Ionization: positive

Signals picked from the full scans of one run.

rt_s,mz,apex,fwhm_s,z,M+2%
31,141.962,1.3e2,20,-,-
32,158.966,6.4e1,13,-,-
41,146.168,1.2e2,3,-,-
42,611.891,8.2e1,3,-,-
42,528.905,7.0e1,4,-,-
42,100.027,5.8e1,5,-,-
43,640.887,6.3e2,4,1,46
43,223.990,6.0e2,4,-,-
43,182.964,5.3e2,4,-,-
43,638.889,4.9e2,4,-,-
43,639.889,4.8e2,4,-,-
43,382.932,3.3e2,4,-,-
43,111.012,3.2e2,5,-,-
43,384.932,2.5e2,4,-,-
43,184.965,2.1e2,4,1,-
43,268.954,2.0e2,4,-,-
43,383.934,2.0e2,4,-,-
43,114.991,1.9e2,4,-,-
43,413.891,1.8e2,3,-,-
43,524.908,1.5e2,4,-,-
43,151.039,1.4e2,5,-,-
43,669.845,1.4e2,3,-,-
43,270.951,1.1e2,3,-,-
43,201.979,1.1e2,4,-,-
43,670.846,1.1e2,4,-,-
43,213.922,1.1e2,4,-,-
43,411.925,9.5e1,4,-,-
43,296.946,9.1e1,4,-,-
43,610.888,8.4e1,4,-,-
43,755.862,7.5e1,3,1,47
43,754.869,7.1e1,4,-,-
43,584.894,6.2e1,3,1,-
43,868.852,6.1e1,4,1,100
43,110.000,7.9e2,3,-,-
43,200.976,3.7e2,4,-,-
43,112.008,3.0e2,5,-,-
43,225.991,2.4e2,4,-,-
43,224.996,2.3e2,4,-,-
43,183.968,1.7e2,4,-,-
43,410.929,1.7e2,4,-,-
43,526.908,1.5e2,4,-,-
43,202.976,1.4e2,4,-,-
43,671.839,1.3e2,4,1,46
43,412.925,1.2e2,4,-,-
43,612.895,1.2e2,3,-,-
43,254.948,1.1e2,4,-,-
43,525.910,9.6e1,3,-,-
43,140.966,9.4e1,4,-,-
43,527.898,8.4e1,3,-,-
43,613.894,8.2e1,3,-,-
43,498.912,7.7e1,4,-,-
43,452.906,7.7e1,4,-,-
43,614.890,6.4e1,4,-,-
43,110.266,5.9e1,3,-,-
43,583.900,5.8e1,3,-,-
44,128.023,1.4e2,5,-,-
44,496.910,8.5e1,3,-,-
44,386.921,7.0e1,4,-,-
46,258.905,6.6e2,4,-,-
46,242.931,4.9e2,3,-,-
46,226.956,3.2e2,2,-,-
46,462.867,2.5e2,3,-,-
46,446.894,2.5e2,3,-,-
46,378.905,1.8e2,3,-,-
46,394.882,1.7e2,3,-,-
46,174.943,1.7e2,3,-,-
46,786.828,1.7e2,2,-,-
46,106.953,1.5e2,4,-,-
46,158.968,1.5e2,3,-,-
46,260.903,1.2e2,3,-,-
46,410.854,8.9e1,2,-,-
47,122.928,1.2e3,3,-,-
47,196.874,2.1e2,3,-,-
47,124.927,2.0e2,3,-,-
47,316.874,1.8e2,2,-,-
47,740.771,1.6e2,2,-,-
47,536.812,1.6e2,3,-,-
47,520.836,1.5e2,2,-,-
47,468.821,1.5e2,2,-,-
47,672.783,1.5e2,2,-,-
47,620.773,1.4e2,2,-,-
47,688.760,1.4e2,2,-,-
47,898.679,1.3e2,2,-,-
48,274.879,7.1e2,3,-,-
48,190.917,2.8e2,3,-,-
48,552.784,1.3e2,2,-,-
48,772.721,1.1e2,2,-,-
48,212.849,1.0e2,2,-,-
48,720.719,6.7e1,2,-,-
49,193.003,3.9e2,2,-,-
49,175.123,3.1e2,2,-,-
50,185.036,6.1e2,2,-,-
50,104.104,5.2e2,2,-,-
50,169.062,3.5e2,3,-,-
50,191.046,1.3e2,2,-,-
50,155.046,1.1e2,3,-,-
50,151.052,9.5e1,2,-,-
50,184.078,5.8e1,3,-,-
50,147.078,6.5e2,4,-,-
50,130.048,5.7e2,4,-,-
